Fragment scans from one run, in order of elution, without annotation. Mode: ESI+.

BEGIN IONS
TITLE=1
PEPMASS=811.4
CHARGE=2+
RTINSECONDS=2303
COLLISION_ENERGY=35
736.8 100
680.2 56
737.5 36
788.5 26
722.9 19
666.3 16
1165.5 16
681.0 15
1222.6 9
794.0 8
1066.4 7
1164.5 6
1065.5 6
1166.5 5
793.2 5
728.5 5
1221.7 5
802.2 4
727.7 4
667.1 4
995.5 3
1223.5 3
END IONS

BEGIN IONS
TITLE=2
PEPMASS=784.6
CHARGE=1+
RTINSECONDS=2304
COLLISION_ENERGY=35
504.3 100
502.3 46
520.6 41
601.5 29
522.4 23
472.5 21
643.5 14
702.0 11
766.1 8
448.4 5
599.2 4
638.3 3
END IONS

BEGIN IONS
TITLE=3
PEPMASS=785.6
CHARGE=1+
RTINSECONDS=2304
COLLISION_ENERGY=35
504.6 100
505.6 31
644.5 26
370.5 24
521.2 23
502.4 23
503.4 21
445.5 14
588.6 11
602.8 9
408.0 7
319.3 6
575.8 6
601.3 6
613.5 5
516.0 5
295.3 5
549.7 5
337.2 4
729.5 4
672.1 4
773.6 4
END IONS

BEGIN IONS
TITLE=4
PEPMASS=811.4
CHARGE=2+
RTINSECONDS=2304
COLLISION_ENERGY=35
736.8 100
680.2 52
737.6 33
788.5 30
1165.5 26
681.0 23
666.4 14
722.8 12
793.8 11
1164.5 10
1066.5 10
1222.6 7
723.4 6
1065.4 6
728.1 6
802.1 6
1166.6 5
794.6 4
995.4 4
1067.4 3
1221.5 3
1223.7 3
END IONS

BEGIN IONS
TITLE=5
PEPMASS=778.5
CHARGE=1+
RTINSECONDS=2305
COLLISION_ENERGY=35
500.2 100
554.3 67
455.3 61
518.3 37
678.7 25
433.6 23
727.8 22
760.3 20
670.4 16
508.5 13
607.2 12
551.5 11
648.4 10
660.0 9
479.6 8
719.9 8
411.1 8
746.4 8
722.3 7
650.0 7
550.3 7
504.3 7
END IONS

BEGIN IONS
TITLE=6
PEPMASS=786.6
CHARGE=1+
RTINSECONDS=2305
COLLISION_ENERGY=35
601.3 100
502.4 47
524.5 36
522.1 35
553.4 32
506.5 31
554.1 26
760.6 21
505.3 20
503.4 17
270.9 15
523.8 14
543.5 11
768.2 11
449.8 10
603.6 9
430.2 9
632.2 9
467.7 8
726.9 8
337.2 7
657.0 6
END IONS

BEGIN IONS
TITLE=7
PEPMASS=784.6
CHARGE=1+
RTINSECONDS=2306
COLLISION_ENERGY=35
504.5 100
502.2 76
553.7 70
375.3 53
520.2 46
522.5 36
609.2 28
574.5 26
601.3 25
622.8 22
682.2 21
643.6 20
560.1 20
369.3 9
445.6 8
517.9 4
END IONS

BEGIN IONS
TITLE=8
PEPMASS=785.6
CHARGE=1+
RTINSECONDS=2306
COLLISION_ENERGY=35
503.2 100
523.4 78
553.8 64
765.8 47
520.4 34
502.6 33
767.4 32
701.5 30
753.5 24
504.4 22
613.4 22
521.8 21
505.4 21
739.7 12
639.3 11
522.5 11
455.4 11
515.2 10
447.4 10
601.4 8
602.6 8
END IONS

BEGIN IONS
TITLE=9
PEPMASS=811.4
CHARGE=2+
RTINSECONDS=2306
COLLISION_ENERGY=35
736.8 100
680.2 50
737.5 34
1165.5 19
788.4 19
681.0 17
666.5 15
722.8 11
1222.6 10
794.1 9
1164.4 7
1066.5 7
723.5 6
728.1 6
789.1 6
1065.7 5
1166.6 5
994.3 4
995.5 4
793.2 4
1221.5 3
308.3 3
END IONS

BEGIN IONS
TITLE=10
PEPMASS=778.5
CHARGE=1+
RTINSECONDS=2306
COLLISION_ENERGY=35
500.5 100
553.8 49
518.2 20
499.3 18
755.3 17
455.1 17
719.6 12
722.6 12
746.4 11
479.1 8
275.1 8
718.0 8
505.4 8
355.2 7
595.5 6
332.4 5
442.3 4
758.7 3
511.3 3
435.3 3
274.0 3
666.4 3
END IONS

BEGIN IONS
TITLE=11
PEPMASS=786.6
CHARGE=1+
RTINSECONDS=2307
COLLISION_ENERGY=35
502.3 100
524.4 69
554.2 53
522.4 46
601.5 44
521.3 32
768.3 27
602.6 25
645.3 24
506.6 20
688.3 19
709.4 18
561.2 17
758.5 16
578.0 15
438.5 13
530.2 12
575.4 12
505.5 12
503.3 10
743.2 10
450.2 7
END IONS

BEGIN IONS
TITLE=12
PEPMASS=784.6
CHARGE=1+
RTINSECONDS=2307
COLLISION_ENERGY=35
504.4 100
502.6 84
520.4 49
766.6 39
762.8 22
601.5 18
506.1 17
469.2 17
337.7 14
476.6 10
638.4 9
280.0 7
573.8 6
642.9 5
599.6 3
END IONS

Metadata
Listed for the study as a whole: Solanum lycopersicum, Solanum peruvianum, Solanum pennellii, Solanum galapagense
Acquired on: LTQ-FT (Thermo Fisher Scientific)
Sample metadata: organism: Solanum lycopersicum; cultivar: Furikoma; tissue: fruit
Study: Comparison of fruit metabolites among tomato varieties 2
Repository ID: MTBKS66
